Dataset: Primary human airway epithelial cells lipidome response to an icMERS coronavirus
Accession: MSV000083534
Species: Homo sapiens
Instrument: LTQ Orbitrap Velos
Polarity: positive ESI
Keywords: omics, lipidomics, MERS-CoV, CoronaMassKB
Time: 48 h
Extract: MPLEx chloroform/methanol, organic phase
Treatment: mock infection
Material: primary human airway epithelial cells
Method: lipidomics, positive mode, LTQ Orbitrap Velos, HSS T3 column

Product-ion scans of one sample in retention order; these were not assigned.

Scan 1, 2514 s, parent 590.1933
#Mass,Relative intensity
280.0371,142
447.4635,49
505.6051,63
529.6637,81
530.6811,73
532.4284,51
554.1245,55
571.5157,123
572.4564,209
573.5387,999

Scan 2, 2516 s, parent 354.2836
#Mass,Relative intensity
102.0811,32
103.0881,999
118.0822,33
175.1006,595
285.0578,65
294.2440,20
298.2619,166
326.4009,78
337.3277,419

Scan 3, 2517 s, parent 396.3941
#Mass,Relative intensity
298.3523,178
311.1344,95
312.0724,94
336.3687,418
337.3898,134
338.2660,73
361.4085,175
378.3713,999
379.3178,607
380.7747,79

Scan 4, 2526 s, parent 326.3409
#Mass,Relative intensity
132.0678,237
234.2814,110
251.0213,162
266.0992,305
267.1826,158
269.1193,201
284.3256,762
298.2614,177
308.3144,999
309.2791,391

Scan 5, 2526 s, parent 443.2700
#Mass,Relative intensity
316.1583,10
331.1449,53
358.1478,10
387.2070,381
443.2687,999

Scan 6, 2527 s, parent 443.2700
#Mass,Relative intensity
331.1898,49
358.1943,50
359.1900,25
383.1704,35
385.3210,35
387.2077,999
388.2315,56
407.2239,22
425.3969,79
426.3693,46

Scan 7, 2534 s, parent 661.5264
#Mass,Relative intensity
184.0251,999
643.6249,134

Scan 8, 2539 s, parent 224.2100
#Mass,Relative intensity
110.1471,310
124.1009,892
125.1109,125
138.0931,850
138.9262,67
152.1747,999
153.0472,105
167.1765,302
206.1695,89
207.2302,63

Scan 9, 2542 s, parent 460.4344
#Mass,Relative intensity
111.1295,132
113.1223,245
131.0401,999
266.1650,122
375.1188,161
403.2179,172
404.3918,154
425.3396,180
442.3891,690
443.3596,626

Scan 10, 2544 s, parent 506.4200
#Mass,Relative intensity
421.2745,192
422.2703,74
425.0151,80
446.2572,240
448.4723,94
459.4229,77
470.5040,75
488.4374,999
489.3095,487
497.9086,113

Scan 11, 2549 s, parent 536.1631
#Mass,Relative intensity
149.0445,458
167.0550,182
221.0837,98
223.0629,93
281.0504,541
299.0609,999
341.0170,72
344.9756,225
359.0275,140
415.0353,447

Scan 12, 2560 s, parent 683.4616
#Mass,Relative intensity
309.2382,54
341.1217,50
355.1427,136
429.1728,486
563.6391,64
623.4432,89
624.5286,999
625.6036,55
665.6964,264
666.3899,692

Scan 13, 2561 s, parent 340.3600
#Mass,Relative intensity
270.3156,33
280.3234,142
281.0485,50
284.2834,999
284.9496,47
297.0683,33
298.2356,52
305.3258,105
322.1954,217
323.3917,206

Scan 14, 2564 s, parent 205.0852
#Mass,Relative intensity
89.0941,105
104.0108,201
147.0951,272
149.0844,999
161.1467,107
163.1017,680
163.9976,98
187.1598,927
190.2280,148
203.1275,125

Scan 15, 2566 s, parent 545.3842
#Mass,Relative intensity
424.1054,120
457.3471,149
460.0728,212
485.3556,247
487.2861,240
501.7394,116
509.5937,139
510.5762,113
527.4187,999
528.2715,218

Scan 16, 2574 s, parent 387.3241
#Mass,Relative intensity
173.1029,122
201.1500,999
217.1889,27
219.1710,99
243.2711,70
327.2631,31
331.2812,59
369.3649,155
370.4178,29

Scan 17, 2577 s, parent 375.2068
#Mass,Relative intensity
263.1681,33
317.2345,22
319.1950,999
320.1552,36
357.2792,82
359.1551,149

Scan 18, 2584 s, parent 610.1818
#Mass,Relative intensity
149.0446,436
221.0839,510
239.0945,328
281.0504,240
285.0090,999
299.0610,459
344.9759,164
355.0693,957
400.9840,201
418.9944,195

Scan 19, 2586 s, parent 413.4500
#Mass,Relative intensity
111.0440,32
129.0540,23
171.0045,93
189.0153,204
301.1403,999
302.1423,54

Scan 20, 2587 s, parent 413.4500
#Mass,Relative intensity
283.2263,110
301.2045,999
302.2349,131
329.2666,133
353.3278,235
355.1909,119
377.4510,119
378.4605,97
395.3621,989
396.4318,257

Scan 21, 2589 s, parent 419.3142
#Mass,Relative intensity
71.0671,44
85.0692,111
127.0872,334
149.0296,185
275.0703,999
293.2007,154
401.3511,32

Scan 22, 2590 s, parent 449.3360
#Mass,Relative intensity
151.1269,85
347.2362,99
388.7417,80
389.4116,118
391.4253,167
393.2936,82
405.4407,99
413.4996,114
431.4016,999
432.4941,138

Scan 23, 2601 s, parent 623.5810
#Mass,Relative intensity
286.2685,999
286.9713,46
396.3825,51
547.6531,375
563.3655,44
565.4291,41
567.4773,88
605.5983,109
606.5724,57
615.3518,75

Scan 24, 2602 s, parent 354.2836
#Mass,Relative intensity
103.0703,999
118.0936,23
175.0652,704
335.0723,24
336.4114,143
337.2428,360

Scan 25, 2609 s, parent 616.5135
#Mass,Relative intensity
280.3042,255
308.1541,205
513.7423,131
556.4839,100
558.4340,322
559.3817,102
581.3605,163
598.5171,482
599.4575,999
607.7495,224

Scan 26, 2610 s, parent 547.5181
#Mass,Relative intensity
210.1657,999
227.1909,249
285.3070,51
313.3180,40
487.3082,29
489.3816,33
512.5106,53
529.5474,164
530.5770,774
531.4142,57

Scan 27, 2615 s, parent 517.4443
#Mass,Relative intensity
363.3893,165
405.3767,999
406.1742,47
445.4502,41
502.4831,134

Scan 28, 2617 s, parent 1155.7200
#Mass,Relative intensity
501.5201,444
742.8024,473
940.9874,823
945.6349,737
1018.0596,398
1029.7994,410
1067.6237,742
1096.0031,567
1137.5280,999
1138.1879,603

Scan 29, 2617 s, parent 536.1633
#Mass,Relative intensity
149.0444,636
167.0549,232
221.0837,109
223.0629,77
225.0422,106
281.0502,562
299.0607,999
344.9753,350
359.0273,126
415.0354,118

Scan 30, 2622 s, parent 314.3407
#Mass,Relative intensity
111.1387,133
163.1683,74
201.9646,80
254.1584,168
258.1460,218
273.0634,113
278.2308,108
297.2493,999
299.3447,104
300.2998,190

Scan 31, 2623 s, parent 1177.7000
#Mass,Relative intensity
723.5532,21
724.5587,36
884.6059,145
885.6081,426
886.6104,999
1133.7140,78
1159.6984,27
1177.7070,76

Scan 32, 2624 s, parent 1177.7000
#Mass,Relative intensity
884.7722,138
885.7485,464
886.7264,999
887.7181,24
1133.8975,35
1159.8607,53

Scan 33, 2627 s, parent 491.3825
#Mass,Relative intensity
377.4279,68
431.4432,178
433.4922,140
434.3756,62
435.3951,278
445.4988,69
455.5336,181
473.5110,999
474.4915,210
483.0981,243

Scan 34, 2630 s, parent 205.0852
#Mass,Relative intensity
123.1393,84
133.0525,62
145.1602,59
147.1909,100
149.0300,999
161.1278,127
177.0293,202
187.2003,570
188.0728,212
196.2125,134

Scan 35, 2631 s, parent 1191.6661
#Mass,Relative intensity
158.9955,29
170.9960,62
261.0273,999
279.0381,341
321.0480,144
380.2462,164
392.2466,49
542.2986,599
900.5782,343
1191.6729,36

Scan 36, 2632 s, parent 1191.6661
#Mass,Relative intensity
261.0403,25
380.3442,26
542.3508,322
762.6179,24
780.6289,103
882.6664,73
900.6876,999
901.6299,20
1173.7771,203

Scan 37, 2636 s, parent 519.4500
#Mass,Relative intensity
365.3540,118
405.4493,120
406.4056,641
407.4037,999
447.4678,61
459.2754,46
483.5273,49
501.4728,359
502.4988,88
504.5484,199

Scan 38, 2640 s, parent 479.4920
#Mass,Relative intensity
140.1406,999
141.1117,65
404.7510,21
419.3173,45
421.3951,39
423.4064,31
433.3541,28
443.4513,26
461.4575,331
462.5186,113

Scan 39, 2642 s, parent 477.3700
#Mass,Relative intensity
357.3786,42
392.0378,57
403.2852,63
417.2698,91
419.4920,66
420.3860,42
441.3753,54
459.4516,999
460.3616,367
469.2243,70

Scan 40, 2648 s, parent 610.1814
#Mass,Relative intensity
149.0445,149
221.0840,265
239.0944,144
281.0505,118
285.0089,274
299.0610,211
355.0691,999
400.9838,98
415.0353,95
418.9941,73

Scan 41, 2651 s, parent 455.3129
#Mass,Relative intensity
315.2289,192
369.7445,155
371.2635,203
395.3130,258
397.2391,276
398.4430,157
413.4901,443
419.2966,151
437.2775,999
438.2976,449

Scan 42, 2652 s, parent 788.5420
#Mass,Relative intensity
184.0786,179
433.2360,270
463.3222,184
603.6498,999
703.4862,60
729.7815,39
730.8409,46
744.9005,41
770.6324,110
771.7488,117

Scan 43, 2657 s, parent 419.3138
#Mass,Relative intensity
127.1168,284
149.0121,380
275.1385,999
293.1609,155
401.3851,48

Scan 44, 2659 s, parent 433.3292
#Mass,Relative intensity
85.0815,460
99.0982,251
127.0568,788
141.0365,894
275.0710,999
289.1054,906
293.1378,460
307.1406,430
415.2721,392
416.2365,227

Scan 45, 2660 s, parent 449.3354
#Mass,Relative intensity
363.8987,65
389.3616,178
391.3598,280
393.3351,129
403.3168,69
405.3423,71
413.4944,139
431.4000,999
432.3551,116
433.2245,74

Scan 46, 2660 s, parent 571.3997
#Mass,Relative intensity
123.1165,358
124.1198,217
311.2925,46
312.2969,89
313.2999,70
368.3514,342
369.3543,775
370.3578,999
371.3598,107
396.3736,58

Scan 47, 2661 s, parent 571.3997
#Mass,Relative intensity
313.3478,31
368.4015,285
369.3662,768
370.3795,999
371.3767,171
452.5460,55
513.5448,31
553.4888,139
554.4901,71
563.0311,84

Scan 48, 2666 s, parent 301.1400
#Mass,Relative intensity
171.1182,249
189.1119,104
191.1294,158
227.1182,136
240.2784,999
243.1668,280
259.1296,260
269.1760,180
283.2166,647
284.2382,299

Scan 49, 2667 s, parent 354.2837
#Mass,Relative intensity
103.0726,999
118.1437,31
175.0791,732
294.2118,22
295.3011,78
304.3226,31
312.3053,23
322.3553,154
336.2521,111
337.2525,438

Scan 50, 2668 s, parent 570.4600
#Mass,Relative intensity
123.1165,400
124.1199,180
311.2935,44
312.2969,62
329.3231,62
368.3515,474
369.3546,999
370.3578,604
395.3706,39
570.4614,927

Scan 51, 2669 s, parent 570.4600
#Mass,Relative intensity
311.2437,27
312.2977,37
329.3125,38
368.3689,408
369.3608,999
370.3475,372
371.2575,43
395.4774,23
451.4559,38
553.4465,40

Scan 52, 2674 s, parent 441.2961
#Mass,Relative intensity
283.2655,227
315.1321,481
357.2305,602
381.3431,305
383.2364,120
385.3965,146
405.2622,168
422.3449,118
423.3272,999
424.3750,339

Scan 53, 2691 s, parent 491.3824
#Mass,Relative intensity
330.3511,100
371.3367,116
417.4887,150
431.4630,427
432.9947,136
459.4344,102
472.8258,108
473.5347,999
474.3779,363
483.2716,182

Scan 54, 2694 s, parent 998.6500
#Mass,Relative intensity
493.7012,203
494.9594,245
756.9387,188
852.7101,259
853.3958,152
878.7145,443
896.1853,223
913.6166,556
940.4287,258
980.8466,999

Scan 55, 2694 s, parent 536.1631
#Mass,Relative intensity
149.0444,523
167.0550,200
221.0837,100
223.0630,92
281.0503,550
299.0609,999
341.0165,72
344.9755,290
359.0272,159
415.0350,339

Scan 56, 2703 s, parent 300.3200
#Mass,Relative intensity
240.0880,37
256.2541,31
264.1718,30
282.3206,999
283.2516,126

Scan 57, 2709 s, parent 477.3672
#Mass,Relative intensity
392.3625,50
403.1069,75
417.2231,94
419.3672,217
421.4118,85
433.2290,60
441.5242,137
445.4708,58
459.4240,999
460.3132,381

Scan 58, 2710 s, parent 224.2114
#Mass,Relative intensity
124.0631,999
138.0761,823
152.1352,932
164.1323,192
165.1808,98
166.1628,99
167.1282,288
182.1566,110
206.1756,77
207.2128,125

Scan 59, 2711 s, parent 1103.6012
#Mass,Relative intensity
513.2079,122
719.5487,92
942.5378,127
975.7876,126
1018.8013,999
1022.1295,258
1049.8848,132
1068.2070,99
1085.7725,176
1086.4250,85

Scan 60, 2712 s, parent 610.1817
#Mass,Relative intensity
149.0444,163
221.0837,254
239.0944,154
281.0503,119
285.0087,293
299.0608,232
355.0690,999
400.9832,98
415.0352,103
418.9945,84

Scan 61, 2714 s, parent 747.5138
#Mass,Relative intensity
125.0000,32
133.0856,23
184.0727,999
185.0764,129
463.2168,40
465.2360,25
564.4641,46
592.3401,21
690.8752,21

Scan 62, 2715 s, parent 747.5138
#Mass,Relative intensity
184.1308,999
311.2773,440
463.3451,224
548.4998,182
649.6777,325
663.0616,176
687.8739,290
688.6196,218
729.5872,833
730.6141,677

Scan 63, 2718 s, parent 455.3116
#Mass,Relative intensity
175.0950,168
315.2477,241
371.2567,342
394.7628,151
397.3663,316
398.2709,152
411.2497,141
413.3457,206
437.4818,999
438.4957,611

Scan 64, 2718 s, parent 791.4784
#Mass,Relative intensity
124.9370,152
142.9474,72
176.9918,75
198.9734,41
435.1864,249
453.1974,332
463.2179,251
481.2281,313
509.2212,35
791.4781,999

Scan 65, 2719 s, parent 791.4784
#Mass,Relative intensity
435.2155,996
436.1898,203
453.2983,147
463.2391,999
464.2449,292
481.3083,173
606.6595,990
718.5597,79
773.7063,176
774.7180,126

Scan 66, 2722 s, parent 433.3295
#Mass,Relative intensity
85.0585,320
127.1365,561
141.0641,589
148.9823,93
195.0523,85
275.1746,798
289.1227,999
293.1432,274
307.1902,211
415.4541,159

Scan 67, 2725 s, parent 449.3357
#Mass,Relative intensity
123.1586,77
179.1963,50
317.2627,60
389.4047,122
393.3349,121
403.4864,49
413.4348,188
431.4660,999
432.4269,142
440.6774,57

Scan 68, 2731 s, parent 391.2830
#Mass,Relative intensity
71.0907,123
113.0629,330
148.9885,999
167.0044,206
251.0739,28
260.9965,200
279.1288,999
279.9207,25
373.2879,71

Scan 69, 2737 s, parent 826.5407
#Mass,Relative intensity
184.0442,320
626.7734,293
641.7054,495
643.5888,216
739.5774,477
741.6531,754
767.7356,365
768.9774,223
790.8396,222
808.5991,999

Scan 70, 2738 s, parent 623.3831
#Mass,Relative intensity
399.1345,91
455.1966,564
511.2594,999
567.3212,235
623.3805,28

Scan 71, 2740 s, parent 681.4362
#Mass,Relative intensity
569.6450,453
596.1696,428
621.4002,742
623.5148,499
625.4503,441
645.4514,499
653.8053,429
662.6767,563
663.5311,999
664.5306,590

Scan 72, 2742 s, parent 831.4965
#Mass,Relative intensity
265.0361,22
282.9803,999
549.6252,391
571.5186,385
589.5959,39
746.3163,22
813.7191,30

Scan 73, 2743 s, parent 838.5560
#Mass,Relative intensity
485.2518,311
653.7560,334
736.7734,284
751.8641,414
761.7072,292
779.7676,999
780.7565,578
791.6562,442
820.6812,356
821.6117,421

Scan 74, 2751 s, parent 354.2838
#Mass,Relative intensity
103.0339,999
175.0342,626
285.3542,29
286.2864,84
336.3985,87
337.2416,373

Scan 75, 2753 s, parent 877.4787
#Mass,Relative intensity
269.0364,24
286.9859,999
287.6995,64
599.3734,36
613.7947,42
621.4395,51
715.6467,22
792.6597,236
859.7291,46

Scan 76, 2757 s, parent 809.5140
#Mass,Relative intensity
473.4897,101
497.3079,87
624.6244,122
724.6038,999
735.4800,107
749.6262,167
750.6046,694
751.5272,113
774.6907,77
791.7570,238

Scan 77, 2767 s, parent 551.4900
#Mass,Relative intensity
135.0404,256
237.2144,835
238.1810,999
239.2131,806
240.1801,477
294.2532,192
476.3289,254
491.5058,255
533.4520,543
534.5022,185

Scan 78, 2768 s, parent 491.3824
#Mass,Relative intensity
321.3242,66
345.1606,66
391.3228,82
415.4327,71
417.4388,92
431.4496,292
433.3655,86
473.4648,999
474.3186,149
483.4338,116

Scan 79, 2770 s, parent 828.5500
#Mass,Relative intensity
643.6531,436
697.7308,190
698.6718,184
741.6796,491
743.3770,243
769.7552,322
772.5479,336
792.1379,193
810.8220,999
811.7544,343

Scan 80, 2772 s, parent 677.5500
#Mass,Relative intensity
124.9996,25
184.0729,999
185.0766,264
186.0773,130

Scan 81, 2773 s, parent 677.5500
#Mass,Relative intensity
184.0233,999
185.0278,295
185.9888,119
658.6346,27
659.6083,130

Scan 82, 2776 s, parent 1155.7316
#Mass,Relative intensity
697.6412,615
771.6222,427
821.9453,476
877.6669,460
990.8909,408
1013.8145,378
1068.7452,501
1070.6562,526
1109.9823,358
1138.3918,999

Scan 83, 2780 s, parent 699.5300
#Mass,Relative intensity
146.9814,117
514.4575,132
515.4615,320
516.4645,811
639.4537,226
640.4566,999
699.5298,192

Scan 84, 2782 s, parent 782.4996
#Mass,Relative intensity
146.9812,115
184.0727,56
492.4754,21
514.4575,780
638.4498,999
697.5225,243

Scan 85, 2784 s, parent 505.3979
#Mass,Relative intensity
283.1180,62
431.4437,105
445.3783,133
447.3338,133
449.3178,95
469.4549,103
487.5900,999
488.7918,101
497.0714,164
505.3995,503

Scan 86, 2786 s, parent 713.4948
#Mass,Relative intensity
475.3137,73
530.5430,38
653.8979,21
654.5482,999
655.5454,22
696.4771,23

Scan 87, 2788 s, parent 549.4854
#Mass,Relative intensity
123.0972,24
219.1911,32
237.2048,117
239.1863,73
313.2177,35
437.2575,79
493.3300,999
494.0799,45
531.4807,65
540.8847,38

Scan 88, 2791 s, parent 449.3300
#Mass,Relative intensity
123.0440,128
290.2452,87
291.2624,94
308.2218,102
309.2113,144
329.3034,176
391.4691,201
413.4389,149
431.4866,999
432.3808,112

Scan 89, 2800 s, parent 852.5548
#Mass,Relative intensity
268.9702,71
287.0149,999
667.7006,81
697.4989,93
698.6709,90
699.7727,69
767.7151,128
792.9081,108
834.7211,190
835.6271,104

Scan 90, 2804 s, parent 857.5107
#Mass,Relative intensity
283.0000,999
283.9092,23
575.5620,412
597.5765,564
615.7009,75

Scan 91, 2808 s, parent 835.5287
#Mass,Relative intensity
479.2723,155
481.4282,199
497.3578,124
575.6595,396
697.6956,128
748.7322,567
750.6183,999
761.6128,129
776.7917,168
817.7693,632

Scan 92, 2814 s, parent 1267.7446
#Mass,Relative intensity
730.4448,94
902.7968,999
903.8375,307
1064.8368,718
1065.8077,268

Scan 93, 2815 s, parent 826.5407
#Mass,Relative intensity
184.1169,242
227.1568,212
470.2409,999
576.4067,183
641.6332,357
700.6748,156
741.6787,397
767.7025,259
768.6780,598
808.6946,738

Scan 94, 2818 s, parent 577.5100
#Mass,Relative intensity
135.1021,298
237.2464,916
238.2281,661
265.2444,999
266.2826,962
294.2292,244
321.3280,338
322.3132,398
502.5381,423
559.5458,604

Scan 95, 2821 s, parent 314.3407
#Mass,Relative intensity
296.3203,999
297.3036,37

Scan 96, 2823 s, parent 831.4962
#Mass,Relative intensity
264.9816,31
282.9836,999
549.5834,351
571.5347,560
575.3817,20
589.5853,51

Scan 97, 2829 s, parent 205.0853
#Mass,Relative intensity
104.0848,171
144.9409,177
147.0159,123
149.1411,999
161.1218,67
163.2082,200
169.1529,82
177.0741,258
187.1804,455
188.2322,637

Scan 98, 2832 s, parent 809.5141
#Mass,Relative intensity
184.0529,105
624.6438,166
626.7942,129
631.6544,141
724.6250,999
749.8195,293
750.7059,871
751.7561,306
773.6049,114
791.6582,425

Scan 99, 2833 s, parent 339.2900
#Mass,Relative intensity
81.0458,168
95.0661,252
109.0539,230
121.1639,193
135.0735,323
149.1947,167
247.2014,546
265.2188,999
321.2911,908
322.3207,185

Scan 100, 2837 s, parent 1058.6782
#Mass,Relative intensity
554.6390,177
572.6201,999
734.7263,252
880.6296,39
896.7856,537
957.2659,61
995.5446,41
998.7690,57
1040.1277,50
1040.8439,256
